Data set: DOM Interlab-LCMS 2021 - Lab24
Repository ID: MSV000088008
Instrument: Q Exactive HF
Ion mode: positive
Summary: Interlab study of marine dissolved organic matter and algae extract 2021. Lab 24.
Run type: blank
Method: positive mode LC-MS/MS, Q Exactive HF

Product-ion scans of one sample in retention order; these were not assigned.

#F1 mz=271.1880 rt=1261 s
Peak m/z | 271.1880 | 109.1012 | 57.0702 | 76.8786 | 131.0869 | 86.1216 | 81.0701 | 253.1952 | 131.9583 | 121.1100
norm. int. | 100 | 3 | 3 | 3 | 3 | 2 | 2 | 2 | 2 | 2

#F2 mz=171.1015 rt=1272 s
Peak m/z | 171.0995 | 69.0701 | 125.0963 | 153.0911 | 83.0856 | 153.1275 | 125.1327 | 111.0805 | 135.1169 | 93.0700 | 107.0856 | 97.0650 | 95.0857 | 135.0804
norm. int. | 100 | 85 | 62 | 61 | 50 | 47 | 44 | 38 | 37 | 35 | 33 | 22 | 19 | 19

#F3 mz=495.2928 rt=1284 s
Peak m/z | 495.2933 | 435.2713 | 304.1644 | 375.2505 | 170.0021 | 160.8714 | 435.2405 | 475.7499 | 435.8531 | 348.3769 | 114.0329 | 235.0739 | 315.6844 | 82.9441
norm. int. | 100 | 31 | 18 | 7 | 7 | 7 | 7 | 7 | 6 | 6 | 6 | 6 | 6 | 6

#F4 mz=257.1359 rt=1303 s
Peak m/z | 257.1362 | 181.9457 | 179.1801 | 145.9075 | 189.9662 | 225.0606 | 107.0571 | 115.0395 | 66.9301 | 79.9497
norm. int. | 100 | 8 | 7 | 7 | 7 | 6 | 6 | 6 | 6 | 6

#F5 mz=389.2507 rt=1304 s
Peak m/z | 389.2512 | 215.0315 | 215.0183 | 304.1605 | 304.1805 | 183.9908 | 107.0492
norm. int. | 100 | 17 | 16 | 11 | 7 | 4 | 4

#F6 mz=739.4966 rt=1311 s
Peak m/z | 739.4972 | 353.2303 | 409.2565 | 217.8340 | 304.1631 | 287.3033 | 305.0252 | 405.2810 | 443.2030 | 233.9420 | 58.9808
norm. int. | 100 | 22 | 13 | 12 | 6 | 5 | 4 | 4 | 4 | 4 | 3

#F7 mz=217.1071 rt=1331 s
Peak m/z | 217.1053 | 173.0810 | 155.0704 | 111.1169 | 111.0443 | 203.1280 | 69.0701 | 125.0962 | 129.0548 | 89.0597 | 97.1013 | 83.0490 | 139.1119 | 101.0598
norm. int. | 100 | 20 | 20 | 13 | 9 | 7 | 7 | 7 | 5 | 4 | 4 | 3 | 3 | 2

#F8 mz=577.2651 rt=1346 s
Peak m/z | 351.2510 | 577.2632 | 217.1383 | 217.1506 | 351.2292 | 304.1633 | 449.5048 | 283.1308 | 75.9121 | 75.9999
norm. int. | 100 | 25 | 12 | 11 | 9 | 8 | 7 | 7 | 6 | 6

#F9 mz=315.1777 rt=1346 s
Peak m/z | 315.1781 | 304.1625 | 287.2911 | 304.1787 | 68.0949 | 79.9959 | 174.9247 | 230.0728
norm. int. | 100 | 5 | 4 | 4 | 3 | 3 | 3 | 3

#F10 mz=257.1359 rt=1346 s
Peak m/z | 257.1363 | 236.7880 | 224.1570 | 167.1142 | 61.9949
norm. int. | 100 | 3 | 3 | 3 | 2

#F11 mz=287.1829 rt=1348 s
Peak m/z | 287.1833 | 111.1169 | 69.0701 | 118.9164 | 136.9408 | 169.9400 | 61.0602
norm. int. | 100 | 23 | 11 | 7 | 7 | 7 | 6

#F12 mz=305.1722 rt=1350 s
Peak m/z | 305.1728 | 171.0994 | 169.9910 | 289.7352 | 242.2728 | 59.0132 | 187.1442 | 159.9892 | 56.0511
norm. int. | 100 | 10 | 7 | 7 | 6 | 6 | 6 | 6 | 5
